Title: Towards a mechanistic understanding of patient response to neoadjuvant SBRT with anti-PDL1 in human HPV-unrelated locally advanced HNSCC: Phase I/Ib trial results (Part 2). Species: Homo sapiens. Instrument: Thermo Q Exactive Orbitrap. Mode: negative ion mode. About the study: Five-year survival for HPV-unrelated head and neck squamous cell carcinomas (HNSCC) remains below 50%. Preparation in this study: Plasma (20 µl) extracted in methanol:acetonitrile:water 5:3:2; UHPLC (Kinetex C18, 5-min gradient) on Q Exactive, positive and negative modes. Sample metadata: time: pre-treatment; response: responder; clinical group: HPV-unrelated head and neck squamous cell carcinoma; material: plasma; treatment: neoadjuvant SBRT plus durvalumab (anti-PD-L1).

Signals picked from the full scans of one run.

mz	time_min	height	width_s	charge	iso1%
197.807	0.07	2.6e5	9	-	-
219.011	0.56	3.6e5	3	-	-
293.942	0.57	1.1e6	5	-	-
229.958	0.57	5.3e5	3	-	-
294.940	0.57	5.2e5	5	-	-
308.956	0.57	3.2e5	5	-	-
438.966	0.58	1.6e6	4	-	-
306.960	0.58	9.0e5	5	-	-
307.958	0.58	6.1e5	3	-	-
440.961	0.58	5.6e5	4	-	-
203.947	0.58	4.2e5	4	-	-
202.998	0.58	2.4e6	3	2	18
631.992	0.58	2.0e6	3	-	-
292.945	0.58	1.5e6	5	-	-
246.939	0.58	1.5e6	5	-	-
439.964	0.58	1.4e6	4	-	-
202.948	0.58	1.1e6	5	-	-
628.992	0.58	8.3e5	3	1	21
407.004	0.58	7.9e5	3	1	15
290.944	0.58	7.6e5	3	-	-
243.931	0.58	5.8e5	4	-	-
390.036	0.58	5.0e5	3	-	-
232.988	0.58	4.8e5	3	-	-
304.960	0.58	3.9e5	2	-	-
204.944	0.58	3.5e5	4	-	-
200.948	0.58	2.7e5	3	-	-
392.035	0.58	2.6e5	3	-	-
231.457	0.58	2.5e5	4	-	-
261.942	0.59	5.7e5	3	-	-
248.934	0.59	5.5e5	5	-	-
191.237	0.59	5.0e5	4	-	-
217.475	0.60	5.2e6	3	2	14
435.958	0.60	3.2e6	3	1	27
630.993	0.60	2.9e6	3	-	-
391.032	0.60	2.0e6	3	-	-
95.005	0.60	1.4e6	2	-	-
199.941	0.60	1.1e6	3	-	-
383.046	0.60	6.2e5	3	-	-
244.938	0.60	5.9e5	4	-	-
194.926	0.60	4.9e5	1	-	-
